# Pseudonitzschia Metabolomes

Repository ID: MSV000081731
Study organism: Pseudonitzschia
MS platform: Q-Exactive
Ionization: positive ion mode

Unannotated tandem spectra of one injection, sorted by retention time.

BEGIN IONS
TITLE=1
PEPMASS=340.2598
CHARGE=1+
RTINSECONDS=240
87.0442 16
100.1121 31
114.0914 9
175.0971 5
196.1697 12
209.1650 6
210.1489 4
213.1964 32
223.1445 4
226.1915 8
276.1250 3
322.1305 8
322.2489 74
340.2612 100
END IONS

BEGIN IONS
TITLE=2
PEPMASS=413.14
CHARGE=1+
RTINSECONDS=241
215.1073 42
243.1017 48
257.1176 54
285.1120 58
287.1276 41
303.1231 64
313.1060 54
313.1431 41
331.1177 100
349.1272 86
359.1101 52
367.1380 46
377.1216 96
395.1306 75
END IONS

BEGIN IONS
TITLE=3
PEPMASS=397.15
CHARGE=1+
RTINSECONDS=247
227.1069 46
241.1225 46
245.1170 40
269.1176 51
273.1123 50
287.1279 64
297.1118 41
315.1225 77
333.1336 100
343.1186 43
351.1470 52
361.1298 90
379.1413 93
397.1497 69
END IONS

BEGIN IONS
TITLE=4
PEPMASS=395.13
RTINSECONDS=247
211.1482 36
227.1066 31
241.1225 34
257.1165 33
285.1125 42
303.1236 39
313.1068 42
313.1436 41
331.1189 63
349.1302 50
359.1130 40
359.1510 52
377.1292 65
395.1341 100
END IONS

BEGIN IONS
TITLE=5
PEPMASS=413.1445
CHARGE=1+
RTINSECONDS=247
215.1073 49
243.1018 55
257.1176 63
285.1122 69
287.1280 54
289.1070 49
303.1228 82
313.1068 56
331.1177 100
331.1542 49
349.1296 98
359.1087 57
377.1199 94
395.1289 72
END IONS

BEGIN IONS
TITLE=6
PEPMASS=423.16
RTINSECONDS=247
211.1118 38
253.1215 49
285.1125 42
313.1068 49
313.1429 66
341.1394 78
359.1112 72
359.1518 68
369.1343 39
377.1176 47
377.1667 43
387.1479 84
405.1193 75
405.1649 100
END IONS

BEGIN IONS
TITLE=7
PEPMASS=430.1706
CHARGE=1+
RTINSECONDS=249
285.1091 23
303.1219 30
313.1065 25
331.1177 48
331.1544 21
335.1108 24
349.1288 59
359.1118 28
359.1509 24
367.1376 47
377.1210 71
377.1672 27
395.1318 100
413.1423 36
END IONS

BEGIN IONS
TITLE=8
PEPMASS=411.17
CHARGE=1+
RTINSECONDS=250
241.1223 59
283.1326 58
287.1277 58
301.1068 66
311.1272 56
329.1018 67
329.1386 100
347.1135 61
347.1500 72
357.1345 62
375.1469 92
393.1194 65
393.1635 70
411.1680 100
END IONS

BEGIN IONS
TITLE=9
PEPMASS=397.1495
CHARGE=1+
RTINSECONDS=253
227.1069 58
241.1225 46
245.1167 47
269.1172 50
273.1124 44
287.1276 65
297.1118 44
315.1223 90
333.1338 92
343.1186 61
351.1459 49
361.1293 89
379.1401 100
397.1467 58
END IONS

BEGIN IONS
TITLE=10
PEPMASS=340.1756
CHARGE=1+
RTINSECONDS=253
88.0384 12
94.0641 15
95.0844 7
126.0552 4
154.0862 8
180.1017 7
216.1383 5
234.1492 5
276.1249 4
294.1695 100
304.1198 4
322.1301 11
322.1662 5
340.1761 70
END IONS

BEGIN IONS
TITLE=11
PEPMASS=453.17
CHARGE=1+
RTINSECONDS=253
283.1333 54
311.1274 54
325.1069 58
325.1439 64
353.1388 74
371.1507 87
389.1169 82
389.1692 71
399.1447 61
407.1295 58
417.1628 90
435.1276 67
435.1786 100
447.3456 81
END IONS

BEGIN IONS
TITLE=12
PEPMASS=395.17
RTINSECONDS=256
227.1073 50
241.1225 50
257.1171 59
285.1118 69
303.1226 57
313.1428 86
331.1182 100
331.1549 72
349.1290 72
359.1137 69
359.1513 72
377.1253 98
377.1640 85
395.1750 59
END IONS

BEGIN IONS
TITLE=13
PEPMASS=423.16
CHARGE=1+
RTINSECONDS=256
211.1120 41
253.1220 44
269.1177 43
295.1321 46
299.1281 55
313.1434 73
341.1398 80
359.1102 52
359.1513 89
369.1325 42
377.1656 46
387.1470 91
405.1183 58
405.1627 100
END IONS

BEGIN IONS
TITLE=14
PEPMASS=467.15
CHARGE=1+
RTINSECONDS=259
213.0915 37
241.1225 35
269.1174 34
283.1325 33
339.1231 38
357.1338 48
385.1259 61
403.1337 52
431.1314 34
431.1756 31
447.3478 39
449.1362 70
449.1869 38
467.1469 100
END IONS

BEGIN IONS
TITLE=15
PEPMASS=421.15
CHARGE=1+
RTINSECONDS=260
265.1248 13
297.1119 14
311.1270 23
315.1231 15
329.1404 16
339.1234 21
357.1330 30
357.1714 13
375.1432 19
385.1242 22
385.1754 14
403.1381 42
403.1855 14
421.1499 100
END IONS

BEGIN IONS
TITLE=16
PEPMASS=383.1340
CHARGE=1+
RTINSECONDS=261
203.1068 47
231.1021 45
245.1174 59
273.1123 74
291.1228 50
301.1069 74
301.1429 84
319.1177 100
319.1546 70
337.1290 54
347.1130 63
347.1500 68
365.1242 86
365.1630 57
END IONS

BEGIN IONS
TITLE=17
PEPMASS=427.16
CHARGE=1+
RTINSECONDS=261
227.1075 45
255.1379 43
257.1178 51
275.1276 39
285.1120 53
299.1277 63
317.1384 59
327.1225 64
331.1179 48
345.1341 100
363.1462 94
373.1290 66
391.1394 71
409.1519 67
END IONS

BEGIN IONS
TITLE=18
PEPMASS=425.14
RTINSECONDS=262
227.1075 43
269.1174 55
299.1273 43
301.1072 43
315.1220 69
343.1180 83
343.1554 63
361.1288 85
371.1511 44
389.1163 60
389.1669 55
407.1274 85
407.1864 46
425.1353 100
END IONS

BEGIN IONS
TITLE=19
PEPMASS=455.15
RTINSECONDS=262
327.1231 45
331.1174 41
345.1336 41
355.1170 53
373.1250 68
373.1660 41
391.1375 80
401.1693 46
409.1506 44
419.1245 71
419.1744 48
437.1418 50
437.3393 100
447.3480 69
END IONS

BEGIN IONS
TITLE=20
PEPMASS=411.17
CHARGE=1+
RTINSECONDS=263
241.1222 59
283.1324 60
287.1278 60
301.1068 56
301.1430 70
311.1270 49
329.1390 96
347.1132 72
347.1502 100
357.1344 61
375.1461 96
393.1088 57
393.1615 85
411.1721 74
END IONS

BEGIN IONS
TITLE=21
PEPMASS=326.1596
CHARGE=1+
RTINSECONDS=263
95.0856 40
119.0857 13
133.1012 13
161.0963 18
175.1119 34
193.1225 18
202.1227 21
203.1068 31
230.1177 14
248.1282 25
266.1400 15
280.1538 55
308.1492 16
326.1596 100
END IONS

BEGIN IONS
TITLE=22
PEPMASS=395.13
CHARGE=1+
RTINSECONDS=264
257.1163 31
271.1333 30
285.1120 45
303.1229 32
313.1066 34
313.1432 44
331.1179 57
331.1546 41
349.1276 38
359.1129 38
359.1507 46
377.1246 58
377.1631 44
395.1332 100
END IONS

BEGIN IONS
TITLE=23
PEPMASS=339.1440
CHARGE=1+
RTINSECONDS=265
157.1015 47
159.1171 44
187.1118 51
215.1069 50
229.1224 71
233.1169 44
247.1323 47
257.1172 65
275.1282 100
293.1392 62
303.1227 74
321.0975 48
321.1350 85
339.1483 92
END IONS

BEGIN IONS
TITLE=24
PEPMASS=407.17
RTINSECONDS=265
255.1379 27
269.1172 32
297.1115 24
297.1483 32
315.1229 25
325.1437 36
343.1182 41
343.1556 35
361.1277 45
371.1077 27
371.1526 37
389.1243 52
389.1653 51
407.1758 100
END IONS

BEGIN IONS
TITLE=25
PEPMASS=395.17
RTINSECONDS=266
257.1167 56
285.1122 60
285.1484 59
303.1228 63
313.1073 67
313.1434 78
331.1180 100
331.1542 81
349.1299 69
359.1129 71
359.1503 70
377.1244 95
377.1635 89
395.1735 94
END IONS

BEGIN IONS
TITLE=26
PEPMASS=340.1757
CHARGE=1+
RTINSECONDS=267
88.0394 31
94.0651 6
95.0856 32
155.1069 8
166.0865 15
212.0918 6
216.1386 9
248.1647 5
262.1438 6
280.1538 12
294.1696 67
322.1295 7
322.1659 7
340.1759 100
END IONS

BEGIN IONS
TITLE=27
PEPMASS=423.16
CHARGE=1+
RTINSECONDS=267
227.1077 43
257.1171 44
271.1328 47
285.1121 41
295.1322 47
299.1277 49
313.1066 50
313.1430 79
341.1391 81
359.1092 51
359.1514 89
377.1635 45
387.1463 98
405.1592 100
END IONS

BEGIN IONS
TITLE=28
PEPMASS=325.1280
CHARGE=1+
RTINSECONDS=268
173.0966 47
187.1119 40
191.1066 38
201.0910 40
215.1072 56
217.1223 41
219.1013 49
233.1170 53
243.1014 53
261.1123 100
279.1235 67
289.1072 57
307.1190 88
325.1280 100
END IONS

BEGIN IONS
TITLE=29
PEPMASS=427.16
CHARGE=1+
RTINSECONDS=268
109.0648 44
157.1012 42
217.0862 41
227.1079 43
229.1231 45
257.1174 51
299.1272 75
303.1230 45
317.1383 70
345.1335 100
363.1448 86
373.1259 49
391.1376 100
409.1506 82
END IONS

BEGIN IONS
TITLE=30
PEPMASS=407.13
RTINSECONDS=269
227.1077 16
241.1225 15
297.1116 18
297.1480 13
315.1230 15
325.1075 13
325.1446 18
343.1178 21
343.1555 26
361.1279 15
371.1519 26
389.1167 26
389.1675 35
407.1328 100
END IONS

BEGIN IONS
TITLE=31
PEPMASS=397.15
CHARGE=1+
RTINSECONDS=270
227.1071 48
269.1176 52
273.1122 50
287.1276 73
297.1118 42
315.1222 96
315.1586 40
333.1337 100
343.1175 41
351.1453 56
361.1286 77
361.1662 44
379.1382 78
397.1454 58
END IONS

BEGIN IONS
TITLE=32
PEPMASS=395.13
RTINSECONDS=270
257.1175 39
285.1122 35
285.1483 33
303.1230 42
313.1066 42
313.1432 60
331.1174 57
331.1545 54
349.1292 47
359.1125 36
359.1500 58
377.1234 50
377.1626 62
395.1323 100
END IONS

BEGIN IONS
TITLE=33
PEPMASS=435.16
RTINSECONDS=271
159.0809 37
237.1277 37
265.1228 38
279.1389 40
297.1479 37
325.1440 73
329.1393 37
343.1549 38
353.1396 66
371.1505 100
389.1637 46
399.1437 66
417.1161 39
417.1574 96
END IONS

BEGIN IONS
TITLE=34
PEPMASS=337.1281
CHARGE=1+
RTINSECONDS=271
199.1115 27
203.1069 29
227.1071 36
231.1014 34
245.1173 52
255.1375 29
273.1125 56
273.1488 41
291.1239 45
301.1076 30
301.1438 38
319.1200 59
319.1565 53
337.1292 100
END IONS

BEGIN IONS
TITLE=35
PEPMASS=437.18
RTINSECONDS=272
299.1279 64
309.1485 71
313.1436 58
327.1224 60
355.1195 74
355.1544 89
373.1246 72
373.1695 71
383.1505 68
391.1405 65
401.1233 68
401.1678 88
419.1341 100
419.1831 98
END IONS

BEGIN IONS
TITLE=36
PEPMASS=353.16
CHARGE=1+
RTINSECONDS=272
187.1121 47
215.1076 55
229.1223 55
243.1016 58
243.1379 53
261.1116 54
271.1327 57
289.1072 79
289.1435 94
307.1181 46
317.1389 80
335.1129 79
335.1505 100
353.1621 71
END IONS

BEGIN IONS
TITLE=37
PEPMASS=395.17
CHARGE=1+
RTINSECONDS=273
271.1327 56
285.1123 63
285.1485 53
303.1229 53
313.1067 56
313.1433 79
331.1178 100
331.1547 94
349.1266 66
359.1121 60
359.1505 72
377.1233 81
377.1630 92
395.1737 84
END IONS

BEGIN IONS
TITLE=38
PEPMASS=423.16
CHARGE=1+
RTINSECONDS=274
241.1235 39
253.1231 36
269.1173 34
285.1447 35
295.1323 38
299.1280 52
313.1433 60
341.1392 72
359.1117 40
359.1502 89
369.1317 38
377.1644 42
387.1447 90
405.1595 100
END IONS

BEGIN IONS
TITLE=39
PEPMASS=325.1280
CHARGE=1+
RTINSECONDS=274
173.0963 51
187.1117 50
205.1223 42
215.1073 73
217.1227 49
219.1013 56
233.1170 69
243.1020 57
261.1123 100
279.1219 70
289.1074 62
289.1435 40
307.1184 89
325.1282 75
END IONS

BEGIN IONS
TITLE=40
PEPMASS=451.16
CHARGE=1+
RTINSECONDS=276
109.0649 23
253.1229 23
313.1441 23
323.1278 26
327.1222 23
341.1385 30
369.1308 37
369.1738 25
387.1436 41
405.1568 25
415.1331 37
433.1479 59
447.3470 36
451.1581 100
END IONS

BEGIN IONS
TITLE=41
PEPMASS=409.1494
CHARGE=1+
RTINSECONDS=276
229.1219 24
253.1223 26
257.1176 25
271.1327 26
299.1273 37
317.1386 32
327.1225 51
327.1593 28
345.1341 54
363.1452 39
373.1239 38
373.1729 25
391.1360 57
409.1488 100
END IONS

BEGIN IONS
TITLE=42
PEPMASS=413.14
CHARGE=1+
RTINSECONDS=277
257.1166 57
261.1102 52
271.1329 59
285.1120 64
289.1071 54
303.1229 68
313.1429 54
331.1169 99
331.1547 89
349.1288 100
349.1665 55
359.1490 51
377.1180 72
377.1633 88
END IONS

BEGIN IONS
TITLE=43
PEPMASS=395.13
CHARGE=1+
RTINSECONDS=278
257.1167 40
271.1328 47
285.1122 50
285.1486 46
303.1230 41
313.1068 41
313.1428 67
331.1177 67
331.1545 64
349.1294 45
359.1496 68
377.1242 61
377.1630 69
395.1321 100
END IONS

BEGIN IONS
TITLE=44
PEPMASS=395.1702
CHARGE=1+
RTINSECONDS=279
271.1321 56
285.1122 66
285.1483 56
303.1230 63
313.1067 59
313.1432 87
331.1177 86
331.1547 87
349.1295 68
359.1126 56
359.1503 96
377.1233 86
377.1624 97
395.1726 100
END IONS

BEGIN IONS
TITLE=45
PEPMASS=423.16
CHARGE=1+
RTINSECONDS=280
215.1071 38
253.1219 36
285.1121 38
295.1327 38
299.1275 45
313.1432 68
331.1556 36
341.1388 81
345.1352 39
359.1497 90
369.1337 48
377.1649 36
387.1449 77
405.1569 100
END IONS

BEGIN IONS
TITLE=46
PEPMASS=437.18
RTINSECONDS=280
239.1073 58
299.1275 63
309.1481 64
313.1435 59
327.1599 74
345.1332 62
355.1171 57
355.1549 100
373.1242 87
373.1692 89
391.1342 64
401.1627 89
419.1338 99
419.1819 90
END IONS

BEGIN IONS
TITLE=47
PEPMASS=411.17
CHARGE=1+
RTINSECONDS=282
241.1224 47
255.1381 42
269.1171 42
283.1324 54
287.1275 51
301.1431 71
315.1226 42
329.1384 100
333.1338 43
347.1495 99
357.1335 54
375.1438 90
393.1569 80
411.1691 78
END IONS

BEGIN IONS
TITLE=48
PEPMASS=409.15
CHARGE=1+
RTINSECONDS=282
257.1169 32
285.1120 30
299.1277 50
303.1227 29
317.1394 32
327.1228 48
327.1596 34
345.1343 64
363.1443 44
373.1253 46
373.1699 29
391.1351 58
391.1794 30
409.1487 100
END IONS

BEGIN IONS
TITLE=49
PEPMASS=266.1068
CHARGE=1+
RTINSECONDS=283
134.0464 3
165.0235 2
182.0496 100
220.0975 3
220.1325 3
231.0700 6
248.0962 16
248.1290 5
266.1073 59
END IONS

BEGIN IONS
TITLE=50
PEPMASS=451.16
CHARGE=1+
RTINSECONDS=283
109.0649 19
211.1124 16
253.1230 18
295.1319 17
327.1239 16
341.1383 27
359.1512 16
369.1304 22
369.1747 16
387.1410 29
415.1335 31
433.1438 37
447.3473 23
451.1567 100
END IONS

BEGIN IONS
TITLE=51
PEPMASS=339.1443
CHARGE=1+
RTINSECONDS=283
173.0965 39
187.1118 40
205.1222 33
215.1070 53
229.1221 54
233.1165 39
247.1325 44
257.1174 71
275.1281 100
293.1390 51
303.1227 77
303.1591 33
321.1340 96
339.1458 72
END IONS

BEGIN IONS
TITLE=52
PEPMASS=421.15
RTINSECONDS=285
283.1332 15
297.1121 13
311.1278 15
329.1390 18
339.1247 15
339.1555 15
357.1341 24
357.1719 15
375.1459 22
385.1224 18
385.1730 16
403.1323 28
403.1790 27
421.1486 100
END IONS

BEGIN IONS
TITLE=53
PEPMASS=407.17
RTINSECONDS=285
255.1374 25
269.1187 21
283.1325 24
297.1120 22
297.1486 33
325.1438 37
343.1179 35
343.1555 40
361.1254 26
361.1674 24
371.1502 33
389.1160 38
389.1666 40
407.1745 100
END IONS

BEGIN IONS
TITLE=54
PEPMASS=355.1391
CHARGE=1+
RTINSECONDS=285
187.1120 43
203.1074 45
217.1224 60
231.1019 47
245.1170 77
263.1278 54
273.1123 76
273.1481 43
291.1227 100
309.1325 62
319.1179 82
319.1540 45
337.1287 84
355.1391 49
END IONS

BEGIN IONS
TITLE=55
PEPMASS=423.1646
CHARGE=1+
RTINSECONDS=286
253.1221 44
257.1174 40
267.1386 36
269.1530 38
271.1327 42
295.1321 43
299.1277 53
313.1431 72
323.1282 37
341.1389 76
359.1500 84
377.1621 44
387.1406 65
405.1567 100
END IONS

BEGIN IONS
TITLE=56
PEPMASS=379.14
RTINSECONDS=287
227.1071 25
241.1223 28
269.1171 29
287.1276 33
297.1119 26
297.1484 29
315.1224 49
315.1591 43
333.1339 37
343.1179 25
343.1554 38
361.1295 52
361.1681 38
379.1381 100
END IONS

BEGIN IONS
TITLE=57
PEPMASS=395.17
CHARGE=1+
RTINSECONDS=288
229.1224 53
257.1172 51
271.1325 49
285.1121 63
285.1482 63
313.1067 50
313.1431 83
331.1176 87
331.1546 93
349.1287 49
359.1497 73
377.1230 72
377.1620 86
395.1715 100
END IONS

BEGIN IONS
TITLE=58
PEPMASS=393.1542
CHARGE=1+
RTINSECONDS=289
213.1269 15
227.1066 16
241.1225 23
255.1375 19
269.1172 22
283.1327 24
287.1282 18
301.1431 22
311.1279 29
329.1387 42
347.1507 29
357.1343 30
375.1432 52
393.1548 100
END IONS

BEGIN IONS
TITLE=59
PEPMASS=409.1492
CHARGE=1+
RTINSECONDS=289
257.1173 27
271.1331 23
299.1276 40
317.1385 31
327.1230 44
327.1597 31
345.1341 54
345.1708 24
363.1436 44
373.1242 38
373.1710 31
391.1357 58
391.1887 24
409.1484 100
END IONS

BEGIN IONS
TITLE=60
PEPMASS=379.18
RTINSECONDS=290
227.1074 39
241.1226 43
269.1172 48
287.1279 51
297.1119 39
297.1483 43
315.1227 78
315.1589 55
333.1339 54
343.1177 47
343.1559 49
361.1287 77
361.1685 69
379.1814 100
END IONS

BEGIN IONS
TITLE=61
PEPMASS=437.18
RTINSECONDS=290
239.1062 52
267.1367 52
309.1479 64
327.1252 74
327.1545 72
337.1431 56
355.1174 54
355.1548 100
373.1235 65
373.1686 93
383.1487 61
401.1635 82
419.1327 69
419.1797 97
END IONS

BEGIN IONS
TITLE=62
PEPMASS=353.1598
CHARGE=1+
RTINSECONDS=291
157.1013 42
215.1067 47
229.1226 54
243.1018 46
243.1380 55
261.1113 53
271.1326 67
289.1071 71
289.1434 89
307.1175 50
317.1385 76
335.1118 66
335.1499 100
353.1609 80
END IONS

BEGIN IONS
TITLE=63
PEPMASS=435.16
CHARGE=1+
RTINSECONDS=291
157.1014 39
279.1379 39
283.1328 49
297.1485 41
311.1278 50
325.1432 61
343.1566 39
353.1363 61
353.1778 43
371.1504 96
389.1601 78
399.1404 64
399.1916 40
417.1555 100
END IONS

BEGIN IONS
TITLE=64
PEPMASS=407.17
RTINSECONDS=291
211.1122 21
241.1224 23
255.1381 23
283.1326 27
297.1479 30
315.1227 22
315.1590 24
325.1436 36
343.1551 52
361.1268 29
371.1501 38
389.1225 30
389.1644 48
407.1730 100
END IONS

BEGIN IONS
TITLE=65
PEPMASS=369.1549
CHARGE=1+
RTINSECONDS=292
199.1117 39
203.1068 39
217.1222 41
241.1226 47
243.1385 38
245.1172 48
259.1330 67
287.1275 94
305.1015 37
305.1382 100
315.1222 39
323.1498 48
333.1331 92
351.1443 80
END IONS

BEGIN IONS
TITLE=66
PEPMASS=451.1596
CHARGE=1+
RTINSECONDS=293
109.0647 26
297.1478 19
313.1429 21
341.1384 24
369.1296 27
369.1739 24
387.1387 32
387.1903 24
405.1512 23
415.1276 22
415.1763 23
433.1408 38
447.3441 20
451.1554 100
END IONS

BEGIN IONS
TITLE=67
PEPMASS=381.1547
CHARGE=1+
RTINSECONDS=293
185.1324 39
229.1222 48
243.1381 38
257.1170 43
271.1326 63
289.1429 49
299.1273 67
303.1227 31
317.1385 100
327.1224 31
335.1488 47
345.1340 75
363.1451 97
381.1550 87
END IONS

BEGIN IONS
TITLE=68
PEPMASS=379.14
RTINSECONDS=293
241.1222 28
255.1377 25
269.1178 23
287.1277 35
297.1123 21
297.1483 31
315.1226 36
315.1589 38
333.1340 32
343.1178 29
343.1551 37
361.1287 45
361.1674 42
379.1379 100
END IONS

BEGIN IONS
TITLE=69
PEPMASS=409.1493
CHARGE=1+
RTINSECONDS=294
257.1174 31
285.1122 27
299.1277 45
317.1389 33
327.1222 36
327.1599 40
345.1338 55
345.1714 28
363.1449 45
373.1241 46
373.1699 28
391.1344 70
391.1799 32
409.1465 100
END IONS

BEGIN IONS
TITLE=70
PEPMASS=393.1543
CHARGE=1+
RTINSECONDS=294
215.1073 45
243.1381 45
267.1377 43
271.1328 56
285.1480 66
303.1223 47
313.1431 91
331.1179 64
331.1544 95
341.1393 49
349.1275 59
359.1498 85
377.1227 81
377.1618 100
END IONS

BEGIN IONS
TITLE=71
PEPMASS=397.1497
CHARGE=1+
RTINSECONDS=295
241.1225 51
269.1172 52
273.1125 51
287.1279 64
315.1224 75
315.1589 59
333.1334 100
343.1176 46
343.1555 46
351.1442 59
361.1285 77
361.1660 50
379.1351 76
397.1445 85
END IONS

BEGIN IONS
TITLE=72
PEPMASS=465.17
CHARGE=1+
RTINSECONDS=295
173.0959 56
203.1066 49
253.1222 52
295.1317 50
309.1485 45
327.1592 45
337.1423 56
365.1382 45
383.1488 86
401.1590 100
419.1718 50
429.1523 81
447.1674 96
447.3485 71
END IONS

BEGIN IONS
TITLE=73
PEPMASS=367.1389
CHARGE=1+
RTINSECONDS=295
215.1069 43
229.1223 50
257.1175 52
275.1279 50
285.1123 54
285.1483 42
303.1225 94
303.1587 47
321.1336 62
331.1172 59
331.1546 56
349.1289 81
349.1659 44
367.1380 100
END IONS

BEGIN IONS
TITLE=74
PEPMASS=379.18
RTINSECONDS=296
227.1067 49
241.1223 58
255.1379 46
269.1176 56
269.1534 45
287.1276 53
297.1481 60
315.1220 93
315.1589 71
333.1341 64
343.1549 57
361.1285 98
361.1670 75
379.1775 100
END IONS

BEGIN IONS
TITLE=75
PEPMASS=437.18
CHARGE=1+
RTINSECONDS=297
239.1075 50
299.1277 53
309.1482 56
313.1434 65
327.1222 58
327.1594 72
341.1385 51
355.1543 93
373.1241 79
373.1677 100
391.1357 58
401.1622 88
419.1330 99
419.1811 93
END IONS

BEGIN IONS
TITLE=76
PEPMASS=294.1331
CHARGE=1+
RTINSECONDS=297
111.0441 3
138.0913 15
139.0389 8
150.0914 57
190.0862 18
202.1221 9
204.1016 7
220.0968 2
230.1174 14
248.1276 9
249.1235 3
258.1123 59
276.1227 100
294.1334 99
END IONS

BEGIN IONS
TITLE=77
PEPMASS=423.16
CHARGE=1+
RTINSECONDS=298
173.0965 43
215.1070 40
253.1234 42
295.1318 46
299.1273 59
313.1428 81
331.1540 50
341.1385 100
345.1340 42
359.1494 86
369.1308 50
377.1610 58
387.1430 79
405.1537 88
END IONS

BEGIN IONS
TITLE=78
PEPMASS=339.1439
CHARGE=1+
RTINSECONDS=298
173.0956 39
187.1118 49
201.1275 37
215.1072 43
229.1224 71
233.1169 38
247.1328 52
257.1177 63
261.1113 35
275.1277 100
293.1389 57
303.1226 64
321.1337 83
339.1447 72
END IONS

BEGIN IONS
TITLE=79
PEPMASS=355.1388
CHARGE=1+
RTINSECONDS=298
203.1065 65
217.1226 55
229.1221 44
231.1019 53
245.1173 87
263.1266 56
273.1122 81
273.1482 61
277.1073 47
291.1230 100
309.1339 56
319.1177 85
319.1541 58
337.1288 88
END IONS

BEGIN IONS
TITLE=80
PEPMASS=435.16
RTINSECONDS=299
211.1122 38
241.1238 44
297.1473 36
311.1282 38
325.1441 49
329.1388 37
343.1542 48
353.1357 49
353.1792 38
357.1342 38
371.1494 98
389.1576 56
399.1391 51
417.1535 100
END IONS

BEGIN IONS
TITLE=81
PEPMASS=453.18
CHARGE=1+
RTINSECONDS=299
173.0963 26
325.1437 29
329.1383 33
343.1550 32
353.1381 29
357.1342 29
371.1501 55
389.1622 49
399.1427 31
407.1794 26
417.1507 47
435.1662 52
447.3467 46
453.1797 100
END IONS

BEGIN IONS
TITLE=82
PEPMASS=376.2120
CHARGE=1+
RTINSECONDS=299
93.0701 2
107.0856 3
109.0651 1
125.0960 2
153.0912 2
188.1075 1
206.1178 18
298.1798 1
316.1896 2
332.2220 5
340.1916 1
341.1232 1
358.2026 9
376.2121 100
END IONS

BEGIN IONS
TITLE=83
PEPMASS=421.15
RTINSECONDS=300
269.1167 13
283.1329 13
311.1270 16
311.1635 13
329.1383 13
339.1232 15
339.1602 21
357.1340 23
357.1714 22
375.1412 17
385.1686 21
403.1388 22
403.1848 28
421.1485 100
END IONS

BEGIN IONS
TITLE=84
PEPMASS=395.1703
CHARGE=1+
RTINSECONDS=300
229.1222 44
271.1327 47
285.1482 68
313.1431 77
317.1385 47
331.1173 55
331.1546 88
341.1388 45
349.1275 48
349.1662 38
359.1495 89
377.1218 61
377.1613 100
395.1708 92
END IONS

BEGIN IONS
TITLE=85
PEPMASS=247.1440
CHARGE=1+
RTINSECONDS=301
148.1122 3
174.0915 15
174.1278 12
176.1074 4
184.1121 3
187.1129 3
188.1072 3
200.0944 4
202.1227 100
212.1072 9
218.1051 3
229.1358 3
230.1178 31
247.1444 65
END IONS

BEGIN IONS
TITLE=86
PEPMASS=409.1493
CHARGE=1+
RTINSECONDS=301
253.1232 25
271.1317 27
299.1257 38
317.1371 29
327.1211 35
327.1577 34
345.1319 36
345.1685 37
363.1422 35
373.1253 36
373.1683 26
391.1342 56
391.1770 25
409.1462 100
END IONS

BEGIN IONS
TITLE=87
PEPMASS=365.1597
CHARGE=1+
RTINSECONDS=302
213.1278 31
227.1072 27
241.1227 40
255.1380 41
259.1330 37
273.1483 37
283.1328 45
301.1074 27
301.1432 79
319.1549 38
329.1386 59
347.1129 29
347.1505 80
365.1615 100
END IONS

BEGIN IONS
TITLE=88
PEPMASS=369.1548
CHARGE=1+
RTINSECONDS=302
203.1068 41
217.1226 47
231.1022 39
231.1383 40
241.1227 47
245.1171 62
259.1328 63
287.1274 91
305.1382 100
315.1227 42
323.1504 41
333.1335 92
351.1451 91
369.1509 43
END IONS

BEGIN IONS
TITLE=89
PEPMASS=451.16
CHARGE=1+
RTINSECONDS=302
267.1376 49
295.1325 53
341.1387 60
369.1301 71
369.1729 59
387.1375 62
387.1871 65
397.1659 55
405.1549 60
415.1381 53
415.1861 55
433.1405 100
433.1932 56
447.3481 68
END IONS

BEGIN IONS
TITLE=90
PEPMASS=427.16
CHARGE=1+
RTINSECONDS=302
119.0856 46
135.0805 50
173.0970 47
203.1070 52
257.1175 49
299.1278 56
317.1389 76
327.1591 46
331.1176 49
345.1337 100
345.1707 46
363.1426 92
391.1339 85
409.1479 68
END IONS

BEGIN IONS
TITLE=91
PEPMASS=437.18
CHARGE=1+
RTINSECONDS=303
173.0961 51
267.1386 53
309.1481 55
313.1436 72
327.1599 75
337.1442 49
355.1541 88
359.1500 51
373.1223 60
373.1685 83
383.1485 56
401.1636 95
419.1318 68
419.1776 100
END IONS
